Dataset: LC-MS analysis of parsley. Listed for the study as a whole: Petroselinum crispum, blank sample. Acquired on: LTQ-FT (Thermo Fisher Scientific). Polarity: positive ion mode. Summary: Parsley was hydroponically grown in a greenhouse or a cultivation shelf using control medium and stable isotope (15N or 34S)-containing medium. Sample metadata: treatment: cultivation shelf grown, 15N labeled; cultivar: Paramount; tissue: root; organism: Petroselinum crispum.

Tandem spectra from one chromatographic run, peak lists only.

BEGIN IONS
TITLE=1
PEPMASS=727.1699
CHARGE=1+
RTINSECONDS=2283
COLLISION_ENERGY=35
271.111 6
302.072 3
317.193 100
359.213 5
433.272 10
479.182 68
547.271 6
565.244 17
595.145 9
END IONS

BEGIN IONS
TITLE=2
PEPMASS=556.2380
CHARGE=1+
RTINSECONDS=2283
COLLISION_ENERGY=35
163.065 6
219.217 7
250.914 11
276.132 6
305.201 10
307.282 5
311.152 18
323.140 15
341.195 100
358.350 11
359.212 5
393.769 8
394.386 5
437.309 5
503.187 13
509.410 8
518.391 7
520.527 47
521.170 99
537.378 18
538.300 22
546.550 6
END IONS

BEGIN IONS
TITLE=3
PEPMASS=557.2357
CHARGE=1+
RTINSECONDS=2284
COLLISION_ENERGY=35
161.085 9
174.982 5
219.115 8
311.172 19
312.219 4
323.147 29
334.968 6
337.023 7
341.103 100
342.096 7
359.314 9
377.246 8
379.068 4
395.264 11
396.716 5
499.240 4
503.230 32
504.200 8
520.478 32
521.187 93
522.356 8
539.223 10
END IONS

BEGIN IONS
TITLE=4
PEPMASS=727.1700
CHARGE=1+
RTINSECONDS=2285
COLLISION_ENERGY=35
271.199 4
302.209 3
317.163 100
359.179 6
433.237 7
461.227 2
479.150 60
547.210 6
565.219 16
595.253 8
709.407 2
END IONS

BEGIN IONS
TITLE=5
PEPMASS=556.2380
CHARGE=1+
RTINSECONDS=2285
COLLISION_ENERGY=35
235.219 6
311.255 15
316.372 6
323.168 26
325.304 5
340.671 24
341.279 60
358.080 6
358.806 11
394.139 12
396.143 5
435.108 4
482.886 5
502.805 11
503.582 5
519.087 6
520.027 11
520.970 100
537.233 17
538.444 12
539.602 4
547.044 8
END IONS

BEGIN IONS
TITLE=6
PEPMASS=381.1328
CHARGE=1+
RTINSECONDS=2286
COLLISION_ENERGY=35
246.255 15
247.123 100
362.194 3
363.250 17
END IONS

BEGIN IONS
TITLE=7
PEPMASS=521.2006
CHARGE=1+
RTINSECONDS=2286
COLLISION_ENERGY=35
161.118 19
163.127 9
212.925 9
237.205 9
270.230 6
273.082 100
297.136 8
311.265 25
323.130 20
325.043 19
341.151 32
345.306 19
359.257 29
365.145 6
381.063 10
383.294 9
433.466 13
480.203 8
485.339 36
494.001 7
500.013 6
503.186 74
END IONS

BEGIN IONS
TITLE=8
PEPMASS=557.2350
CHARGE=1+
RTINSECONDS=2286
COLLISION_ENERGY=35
160.960 7
277.031 9
305.163 5
311.285 23
312.139 5
323.233 24
324.130 5
336.887 5
341.098 100
342.177 23
358.917 17
377.185 9
381.066 5
395.174 15
397.102 4
423.294 5
503.186 20
513.372 5
520.454 43
521.162 82
521.829 19
539.164 15
END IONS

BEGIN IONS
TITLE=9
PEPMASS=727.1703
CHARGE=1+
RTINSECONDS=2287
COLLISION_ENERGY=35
302.214 3
317.104 100
359.157 7
433.264 5
461.170 2
479.157 64
547.327 9
565.127 17
595.261 4
709.299 3
END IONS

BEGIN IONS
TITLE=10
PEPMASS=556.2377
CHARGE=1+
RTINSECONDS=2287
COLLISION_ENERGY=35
235.168 6
252.129 3
305.310 10
311.079 10
323.146 18
335.985 5
341.141 51
358.813 11
378.211 4
394.259 3
405.070 3
484.302 4
491.355 7
503.256 11
512.434 3
519.468 12
520.870 100
521.547 3
532.137 4
537.215 6
538.295 9
547.026 4
END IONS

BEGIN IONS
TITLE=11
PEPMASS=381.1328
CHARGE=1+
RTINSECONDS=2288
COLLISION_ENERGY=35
246.089 12
247.091 100
362.410 3
363.239 17
END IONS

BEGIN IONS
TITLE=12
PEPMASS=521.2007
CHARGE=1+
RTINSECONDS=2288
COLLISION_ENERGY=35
161.001 35
163.064 7
202.937 7
207.127 6
236.895 8
273.102 100
297.084 10
311.135 14
315.202 15
323.267 19
339.170 12
341.158 29
345.399 15
359.297 21
381.091 16
398.883 7
449.310 9
467.294 10
485.060 32
485.689 9
503.270 85
512.078 8
END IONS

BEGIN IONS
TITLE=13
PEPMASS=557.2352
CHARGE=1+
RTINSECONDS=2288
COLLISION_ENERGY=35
161.079 5
216.945 3
235.036 4
311.175 15
323.207 16
329.200 4
335.115 3
341.178 64
342.261 7
357.801 3
358.924 15
367.177 3
377.190 10
381.136 3
395.236 6
503.330 12
504.244 3
513.276 6
520.872 100
521.892 20
538.323 3
539.179 5
END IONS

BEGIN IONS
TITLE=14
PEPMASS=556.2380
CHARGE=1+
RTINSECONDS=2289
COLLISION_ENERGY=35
163.102 2
235.296 8
288.300 4
306.319 2
311.175 9
323.218 24
331.144 3
341.186 57
358.364 6
359.022 8
393.977 10
437.915 3
454.956 3
470.145 2
475.569 3
480.321 3
493.355 6
503.433 17
519.852 13
520.955 100
537.580 11
538.391 9
END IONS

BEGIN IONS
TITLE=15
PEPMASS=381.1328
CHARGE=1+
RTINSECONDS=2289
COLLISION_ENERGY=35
247.069 100
248.130 15
363.228 16
364.295 4
END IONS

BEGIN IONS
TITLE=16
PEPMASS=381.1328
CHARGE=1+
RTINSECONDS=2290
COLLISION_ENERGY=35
246.272 15
247.115 100
363.262 17
END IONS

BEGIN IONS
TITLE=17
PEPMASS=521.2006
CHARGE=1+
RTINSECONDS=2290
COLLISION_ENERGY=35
161.081 18
203.196 5
237.060 12
273.170 100
296.709 9
311.206 22
315.342 7
322.707 10
323.360 13
324.398 10
329.274 7
339.277 7
341.221 43
345.162 11
359.055 27
381.158 12
461.387 8
480.017 7
485.197 59
486.302 13
502.606 18
503.355 68
END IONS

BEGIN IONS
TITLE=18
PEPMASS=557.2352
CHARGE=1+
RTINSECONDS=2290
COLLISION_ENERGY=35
161.067 3
277.158 4
291.307 3
311.144 20
323.187 28
324.287 5
329.035 3
341.097 81
342.260 10
358.821 17
360.136 5
377.148 5
379.318 3
395.201 7
457.331 5
471.256 4
503.372 16
513.288 6
520.154 28
521.026 100
522.044 20
538.966 11
END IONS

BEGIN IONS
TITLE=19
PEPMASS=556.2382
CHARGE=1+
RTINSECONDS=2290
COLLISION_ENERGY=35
161.108 7
234.999 7
291.323 2
311.038 10
318.226 2
323.244 21
325.266 2
333.817 2
341.097 58
358.274 2
359.021 12
375.355 2
383.984 2
393.481 3
394.163 7
491.872 3
503.074 16
519.836 9
520.932 100
526.247 2
537.296 5
538.337 18
END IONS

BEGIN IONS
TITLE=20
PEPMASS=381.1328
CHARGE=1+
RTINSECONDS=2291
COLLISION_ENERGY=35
247.082 100
248.133 15
363.211 15
364.298 3
END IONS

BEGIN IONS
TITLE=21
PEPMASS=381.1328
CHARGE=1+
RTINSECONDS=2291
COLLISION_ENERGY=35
246.109 11
247.127 100
362.420 3
363.206 16
END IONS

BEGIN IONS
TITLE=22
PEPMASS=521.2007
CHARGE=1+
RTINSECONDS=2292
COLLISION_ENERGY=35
161.073 20
163.052 8
237.151 7
273.196 79
297.193 9
311.093 11
315.252 13
323.152 19
339.268 13
341.120 36
342.126 8
345.219 20
359.179 17
381.233 8
389.167 9
399.358 7
431.357 7
449.002 8
475.436 12
485.190 57
488.194 7
503.218 100
END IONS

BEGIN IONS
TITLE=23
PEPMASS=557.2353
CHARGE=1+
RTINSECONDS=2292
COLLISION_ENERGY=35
163.170 5
187.011 5
217.107 4
234.932 5
275.177 3
311.220 16
323.207 30
335.130 4
341.106 91
342.334 6
358.286 9
358.995 21
377.060 11
381.158 4
395.100 11
503.278 14
513.287 5
519.700 4
520.385 19
521.024 100
522.123 22
539.402 18
END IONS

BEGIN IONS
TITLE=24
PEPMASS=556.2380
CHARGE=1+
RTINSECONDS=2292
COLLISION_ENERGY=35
175.080 3
217.118 3
235.240 7
251.087 5
279.250 4
306.257 4
311.189 17
323.260 25
341.156 66
358.061 3
359.045 9
394.037 7
409.898 4
451.914 5
503.111 19
510.546 3
512.101 3
520.120 12
521.055 100
531.141 4
537.531 10
538.310 6
END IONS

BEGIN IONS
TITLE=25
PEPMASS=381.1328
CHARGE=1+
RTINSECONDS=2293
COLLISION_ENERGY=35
247.105 100
248.157 13
363.188 16
364.196 3
END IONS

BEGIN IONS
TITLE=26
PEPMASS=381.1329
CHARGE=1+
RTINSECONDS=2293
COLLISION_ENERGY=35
246.222 14
247.140 100
362.364 3
363.240 16
END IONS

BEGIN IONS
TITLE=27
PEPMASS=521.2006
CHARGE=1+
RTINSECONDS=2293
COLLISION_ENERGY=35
161.157 42
237.170 18
273.205 100
297.099 19
311.335 10
315.089 16
323.231 35
329.352 10
340.200 20
341.209 46
345.374 35
359.258 34
371.053 10
381.342 17
383.350 13
389.299 12
445.005 10
467.316 12
475.746 8
485.137 57
486.138 12
503.144 80
END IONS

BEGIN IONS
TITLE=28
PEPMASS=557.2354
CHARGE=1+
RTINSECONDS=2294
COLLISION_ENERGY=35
217.053 5
233.075 5
277.148 6
311.218 13
323.196 24
324.360 4
334.920 7
337.025 7
341.089 65
342.168 8
358.867 18
377.100 11
379.056 5
381.294 5
395.205 13
502.593 4
503.213 17
504.309 4
513.188 11
520.909 100
522.099 14
539.480 8
END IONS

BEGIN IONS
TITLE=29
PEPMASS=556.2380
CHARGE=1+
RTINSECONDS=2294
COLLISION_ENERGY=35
161.018 8
235.052 8
251.144 6
252.066 7
305.256 8
311.175 8
323.272 18
329.055 6
341.162 61
358.906 17
394.159 17
460.059 4
478.836 4
496.323 7
503.038 19
513.529 5
517.596 5
520.501 38
521.152 100
537.201 15
538.262 25
544.396 6
END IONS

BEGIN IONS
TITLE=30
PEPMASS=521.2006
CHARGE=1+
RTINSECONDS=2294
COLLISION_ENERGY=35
153.123 7
161.108 6
180.886 22
223.197 5
273.295 18
274.211 14
301.106 4
311.137 4
324.778 6
341.089 28
342.319 54
343.030 100
345.413 13
362.401 4
381.328 5
382.261 5
485.124 28
486.196 12
503.158 31
504.229 29
505.202 12
512.283 7
END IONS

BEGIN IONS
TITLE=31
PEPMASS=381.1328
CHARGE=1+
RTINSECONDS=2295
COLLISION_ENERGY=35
246.102 12
247.101 100
362.253 3
363.291 18
END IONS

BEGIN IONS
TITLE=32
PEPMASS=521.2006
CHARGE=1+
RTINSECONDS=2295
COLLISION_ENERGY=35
161.099 52
163.150 11
179.041 8
186.805 8
237.077 26
273.032 74
311.313 14
315.237 16
323.010 15
324.249 10
324.975 9
341.135 55
345.302 16
359.235 30
371.110 15
423.202 7
429.362 7
475.152 14
477.349 11
485.020 55
503.128 100
511.944 14
END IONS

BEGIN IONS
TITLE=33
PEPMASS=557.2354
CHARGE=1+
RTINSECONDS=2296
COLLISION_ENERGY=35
187.015 4
217.120 4
275.145 6
277.149 15
311.258 9
323.242 19
334.988 11
337.078 9
341.086 80
342.247 8
377.219 7
379.242 10
395.117 11
471.263 4
503.199 16
513.280 11
519.122 4
520.874 100
522.126 17
538.562 5
539.424 6
548.812 4
END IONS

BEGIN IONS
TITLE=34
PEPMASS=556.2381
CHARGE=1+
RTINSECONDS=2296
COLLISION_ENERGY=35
161.002 11
235.158 5
251.150 6
305.267 12
311.194 11
323.212 11
331.295 4
341.200 85
358.314 8
359.032 14
393.782 13
394.395 10
481.976 4
502.839 13
503.449 17
509.373 5
511.219 5
520.283 39
521.076 100
537.433 11
538.258 11
547.417 9
END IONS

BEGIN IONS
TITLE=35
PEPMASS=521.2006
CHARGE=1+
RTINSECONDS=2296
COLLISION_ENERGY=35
163.043 9
180.213 4
181.025 19
202.970 5
223.150 8
273.172 12
274.232 8
325.089 7
340.820 6
341.988 26
342.827 100
345.295 9
359.246 6
360.383 4
389.184 5
431.215 4
445.543 5
485.284 7
486.203 11
503.353 15
504.332 19
505.109 7
END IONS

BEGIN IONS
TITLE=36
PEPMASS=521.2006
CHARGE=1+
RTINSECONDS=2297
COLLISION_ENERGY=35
161.065 41
163.001 7
203.192 8
237.023 13
273.157 100
296.993 11
315.124 10
323.013 16
324.872 8
339.203 7
340.902 74
342.129 9
345.337 36
359.190 21
371.284 7
381.465 7
413.429 7
484.973 30
485.719 13
501.972 9
503.072 67
506.324 13
END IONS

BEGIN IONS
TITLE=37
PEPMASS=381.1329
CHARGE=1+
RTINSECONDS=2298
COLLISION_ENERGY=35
246.263 16
247.127 100
363.345 17
END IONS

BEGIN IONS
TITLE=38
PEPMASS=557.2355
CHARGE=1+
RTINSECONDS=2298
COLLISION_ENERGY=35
232.957 13
275.067 13
277.073 31
311.198 13
323.258 35
335.006 28
336.933 34
340.658 31
341.282 70
342.341 13
348.912 10
358.966 25
377.206 32
379.159 19
395.194 45
397.083 12
503.271 27
513.363 29
520.942 100
521.957 27
538.534 10
539.463 12
END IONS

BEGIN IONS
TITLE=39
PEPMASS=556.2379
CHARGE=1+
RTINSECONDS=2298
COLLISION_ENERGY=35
187.068 5
235.056 14
251.111 9
252.041 11
292.054 5
305.203 26
311.184 14
323.215 28
337.073 10
341.120 77
350.362 9
358.978 9
376.196 8
378.031 15
394.108 51
470.359 7
475.369 6
519.969 17
521.013 100
535.604 13
537.276 24
538.262 18
END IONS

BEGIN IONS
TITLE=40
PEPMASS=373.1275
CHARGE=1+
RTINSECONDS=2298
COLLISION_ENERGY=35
137.033 3
219.036 22
251.256 2
273.274 2
299.322 4
311.324 4
313.219 5
325.227 12
329.314 3
336.979 7
343.062 77
355.166 100
END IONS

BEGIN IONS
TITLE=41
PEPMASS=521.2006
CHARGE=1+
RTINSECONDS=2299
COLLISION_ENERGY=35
161.120 71
162.920 5
195.173 8
203.156 19
217.086 7
237.194 14
273.107 90
292.231 5
297.200 8
323.175 13
325.149 23
339.396 12
340.959 100
341.908 13
345.216 26
359.117 29
391.347 12
475.395 5
485.194 42
486.210 8
503.195 92
512.101 7
END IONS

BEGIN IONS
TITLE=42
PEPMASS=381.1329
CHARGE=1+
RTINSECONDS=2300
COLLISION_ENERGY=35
246.276 15
247.116 100
362.404 3
363.204 17
END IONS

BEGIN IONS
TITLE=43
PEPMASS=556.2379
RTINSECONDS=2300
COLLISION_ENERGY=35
235.227 17
251.220 15
252.204 14
292.178 14
305.269 30
311.111 21
323.240 27
341.154 97
350.049 19
359.057 20
378.182 51
394.043 100
425.353 13
470.165 15
503.313 34
510.412 11
519.195 15
520.259 11
521.018 100
536.717 12
537.850 39
538.462 23
END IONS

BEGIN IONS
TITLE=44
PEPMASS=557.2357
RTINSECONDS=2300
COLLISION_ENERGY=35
233.125 21
275.210 24
277.022 100
309.311 13
311.316 16
323.076 14
335.010 44
336.988 95
341.074 89
342.228 14
358.933 13
377.185 15
379.202 34
381.082 11
395.171 56
503.309 25
513.426 32
519.908 11
520.903 78
521.815 15
538.842 19
539.507 20
END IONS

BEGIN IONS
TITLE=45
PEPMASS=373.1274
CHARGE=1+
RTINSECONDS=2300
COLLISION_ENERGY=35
137.076 2
201.035 4
207.042 4
219.085 20
273.249 3
311.214 2
313.189 5
323.182 2
325.152 11
329.358 4
337.334 6
343.145 77
355.148 100
END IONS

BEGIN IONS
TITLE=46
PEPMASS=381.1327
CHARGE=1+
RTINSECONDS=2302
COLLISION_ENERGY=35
246.233 16
247.127 100
362.269 3
363.224 19
END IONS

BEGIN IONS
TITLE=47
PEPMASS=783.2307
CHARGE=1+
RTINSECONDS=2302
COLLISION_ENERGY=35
367.151 18
371.053 23
409.297 16
459.427 100
497.072 16
571.487 17
584.471 17
597.216 30
599.959 22
603.515 28
620.618 39
642.598 73
652.034 28
684.755 18
693.931 22
725.567 17
746.780 18
758.727 20
765.399 27
770.096 40
771.375 28
772.173 25
END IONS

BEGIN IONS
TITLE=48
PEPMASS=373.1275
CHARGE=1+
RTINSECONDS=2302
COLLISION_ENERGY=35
137.042 4
201.084 4
207.079 3
219.159 25
231.240 4
248.981 3
285.280 2
311.209 3
313.166 6
323.246 2
325.269 10
329.174 5
337.213 5
341.289 3
343.113 66
354.258 8
355.271 100
364.215 2
END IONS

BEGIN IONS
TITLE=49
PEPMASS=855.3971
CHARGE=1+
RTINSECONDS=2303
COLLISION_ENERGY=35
247.305 7
345.343 10
379.147 12
458.343 7
459.372 53
477.372 8
500.411 5
501.468 22
555.449 10
590.704 27
591.444 94
632.682 14
633.465 45
643.662 6
669.404 7
687.323 11
705.467 18
722.423 25
723.493 100
764.802 11
765.545 41
837.521 7
END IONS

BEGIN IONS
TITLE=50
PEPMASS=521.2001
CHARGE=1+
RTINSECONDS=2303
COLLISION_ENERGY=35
161.042 39
203.161 8
237.030 4
238.120 6
270.277 5
273.072 54
315.049 7
323.128 20
324.983 9
340.931 100
342.005 15
345.378 30
359.162 16
371.178 6
381.246 5
400.986 5
472.238 4
485.143 52
486.341 5
502.233 11
503.374 47
506.211 5
END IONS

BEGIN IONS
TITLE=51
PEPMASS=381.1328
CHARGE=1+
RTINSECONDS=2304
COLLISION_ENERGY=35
246.228 14
247.142 100
362.222 3
363.202 20
END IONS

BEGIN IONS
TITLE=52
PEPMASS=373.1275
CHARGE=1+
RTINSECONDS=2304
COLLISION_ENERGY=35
137.112 3
174.963 3
179.038 2
201.055 5
207.196 3
211.153 3
219.102 17
230.892 2
243.279 2
249.155 2
311.287 5
313.348 3
323.234 4
325.163 11
326.173 2
327.127 3
329.310 5
337.190 6
341.191 3
343.136 69
355.190 100
363.912 6
END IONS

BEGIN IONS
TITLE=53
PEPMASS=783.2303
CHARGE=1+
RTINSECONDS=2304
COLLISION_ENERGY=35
235.124 30
323.269 30
459.224 65
547.474 42
595.522 36
603.283 69
618.058 68
620.524 52
621.437 100
627.814 46
642.470 91
643.413 60
653.268 37
658.390 47
661.273 32
674.629 44
716.157 58
741.751 51
747.280 63
751.617 31
763.083 33
765.436 95
END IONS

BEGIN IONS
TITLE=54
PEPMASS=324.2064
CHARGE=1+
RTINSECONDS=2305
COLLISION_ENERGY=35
212.155 3
268.179 100
END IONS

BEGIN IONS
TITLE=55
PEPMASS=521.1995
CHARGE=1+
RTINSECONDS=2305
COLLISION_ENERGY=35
161.128 45
202.970 10
237.136 14
269.137 6
273.114 18
315.257 6
323.229 10
325.219 5
340.906 100
342.057 10
345.234 42
355.299 5
359.199 18
381.217 5
391.239 7
473.848 5
484.007 6
485.184 33
486.064 8
502.710 26
503.394 32
504.085 11
END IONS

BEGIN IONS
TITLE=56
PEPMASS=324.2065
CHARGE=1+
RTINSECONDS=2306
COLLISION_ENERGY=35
212.071 4
268.167 100
END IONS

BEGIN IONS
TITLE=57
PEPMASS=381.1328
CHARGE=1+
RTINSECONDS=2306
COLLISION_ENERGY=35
246.303 14
247.130 100
337.285 2
362.303 2
363.198 21
END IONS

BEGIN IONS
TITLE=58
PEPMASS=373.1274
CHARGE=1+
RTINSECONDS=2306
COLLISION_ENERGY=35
178.924 3
200.985 2
207.017 2
210.992 4
218.995 23
249.208 2
299.199 3
311.260 2
313.206 3
325.179 14
327.284 3
329.234 3
337.319 4
343.199 54
355.140 100
363.212 3
END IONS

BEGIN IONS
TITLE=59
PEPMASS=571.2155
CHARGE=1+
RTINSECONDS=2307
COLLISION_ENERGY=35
219.101 18
231.113 9
271.190 30
323.118 15
325.311 12
355.205 27
373.055 78
374.116 13
391.139 26
395.023 15
439.131 11
441.368 22
458.529 8
488.890 15
504.563 9
523.080 12
524.301 12
525.288 11
527.366 36
552.270 25
553.269 100
553.872 8
END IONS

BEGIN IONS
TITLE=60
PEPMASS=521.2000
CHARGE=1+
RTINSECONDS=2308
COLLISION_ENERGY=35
157.022 7
161.043 41
203.023 9
237.032 15
259.013 5
273.100 28
305.054 5
323.206 6
340.840 100
341.889 12
345.329 35
359.033 18
381.117 10
391.233 9
460.213 5
461.387 5
467.197 5
484.441 12
485.230 39
486.300 8
502.454 21
503.290 51
END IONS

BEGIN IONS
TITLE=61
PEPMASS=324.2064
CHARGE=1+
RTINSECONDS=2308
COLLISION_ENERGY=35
212.115 3
268.144 100
END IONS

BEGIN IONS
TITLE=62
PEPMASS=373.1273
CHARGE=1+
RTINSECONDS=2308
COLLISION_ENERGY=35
197.051 3
201.171 3
211.076 5
219.038 13
249.030 2
299.117 4
311.278 4
313.198 4
325.268 11
327.343 3
329.010 2
343.099 58
355.239 100
364.209 2
END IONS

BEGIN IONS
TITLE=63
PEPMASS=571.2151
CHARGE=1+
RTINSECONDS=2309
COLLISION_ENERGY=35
219.117 22
271.145 19
297.217 29
320.237 22
328.798 25
343.108 24
355.154 54
373.115 87
431.259 18
439.400 24
449.216 30
450.529 24
463.233 19
526.685 23
527.722 23
535.388 27
539.463 24
549.379 29
552.864 22
553.490 100
554.842 50
556.952 25
END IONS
